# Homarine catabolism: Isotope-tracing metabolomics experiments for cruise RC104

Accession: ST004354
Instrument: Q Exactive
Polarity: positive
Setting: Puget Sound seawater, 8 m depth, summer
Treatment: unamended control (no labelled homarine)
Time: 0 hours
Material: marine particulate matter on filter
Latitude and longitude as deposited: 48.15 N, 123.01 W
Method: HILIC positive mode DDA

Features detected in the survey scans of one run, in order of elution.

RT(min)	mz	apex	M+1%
14.26	128.9535	1.0e4	-
14.26	256.9754	9.4e3	-
14.26	140.0166	8.0e3	-
14.26	224.9872	7.4e3	-
14.26	165.0120	7.3e3	-
14.29	239.9846	3.5e4	-
14.29	198.0116	1.5e4	-
14.29	329.9638	1.0e4	-
14.29	188.9232	9.4e3	-
14.29	345.9154	8.1e3	-
14.29	118.1227	6.6e3	-
14.31	368.9574	1.4e4	-
14.31	470.9378	1.2e4	-
14.31	93.0218	1.1e4	-
14.31	162.1276	9.7e3	-
14.31	123.0656	9.4e3	-
14.31	163.5244	7.3e3	-
14.34	173.9923	3.1e4	-
14.34	94.5440	2.7e4	-
14.34	182.0338	2.3e4	-
14.34	77.0392	8.7e3	-
14.34	131.0815	8.6e3	-
14.34	145.0276	8.0e3	-
14.34	127.0172	7.9e3	-
14.34	112.0759	7.9e3	-
14.34	119.0358	7.5e3	-
14.34	286.9852	7.2e3	-
14.34	308.9569	7.1e3	-
14.36	142.0480	1.4e4	-
14.36	104.9081	9.1e3	-
14.36	125.0470	8.9e3	-
14.36	300.9650	7.0e3	-
14.38	145.9342	1.2e4	-
14.41	282.9692	3.3e4	-
14.43	299.9808	3.6e4	-
14.43	400.9113	2.3e4	-
14.43	468.9040	1.4e4	-
14.43	304.9771	1.3e4	-
14.43	358.2008	1.2e4	-
14.43	225.9796	1.0e4	-
14.43	226.9764	9.8e3	-
14.43	327.9930	9.8e3	-
14.43	74.5311	9.1e3	-
14.45	86.0969	1.4e4	-
14.45	99.9709	9.3e3	-
14.45	142.1226	8.6e3	-
14.45	88.1125	7.7e3	-
14.45	88.0885	7.4e3	-
14.48	343.2951	1.4e4	-
14.48	158.1539	1.0e4	-
14.48	123.3943	9.1e3	-
14.48	117.0660	7.9e3	-
14.48	163.0752	7.0e3	-
14.50	215.0889	2.6e4	-
14.50	240.1421	8.8e3	-
14.50	95.0859	8.7e3	-
14.50	135.0474	7.0e3	-
14.50	286.9664	6.9e3	-
14.52	492.3232	9.7e3	-
14.52	187.1262	7.9e3	-
14.52	568.8352	7.4e3	-
14.55	175.1228	1.0e4	-
14.55	114.1045	8.8e3	-
14.55	343.9707	8.6e3	-
14.57	823.9890	2.9e4	-
14.57	247.0244	2.9e4	-
14.57	239.0180	1.3e4	-
14.57	587.8708	1.1e4	-
14.57	651.4978	1.0e4	-
14.57	98.0716	9.4e3	-
14.57	150.0266	7.1e3	-
14.57	117.1023	6.7e3	-
14.59	210.0582	1.5e4	-
14.59	296.9346	1.4e4	-
14.59	336.0011	1.3e4	-
14.59	472.8773	1.3e4	-
14.59	369.9547	1.1e4	-
14.59	103.0869	1.0e4	-
14.59	813.9028	1.0e4	-
14.59	263.0346	9.6e3	-
14.59	699.8069	9.6e3	-
14.61	61.0404	4.4e4	-
14.61	220.0235	3.0e4	-
14.61	195.9586	1.9e4	-
14.61	179.0096	1.7e4	-
14.61	251.9153	1.4e4	-
14.61	254.9725	1.2e4	-
14.61	134.0324	1.1e4	-
14.61	295.9878	1.1e4	-
14.61	370.9016	1.0e4	-
14.61	128.0706	9.4e3	-
14.61	186.1851	8.3e3	-
14.61	398.9100	7.9e3	-
14.63	824.9858	3.8e4	-
14.63	469.9181	3.7e4	-
14.63	597.9582	3.1e4	-
14.63	765.4936	2.7e4	-
14.63	510.8458	2.2e4	-
14.63	295.9754	2.1e4	-
14.63	584.9114	2.1e4	-
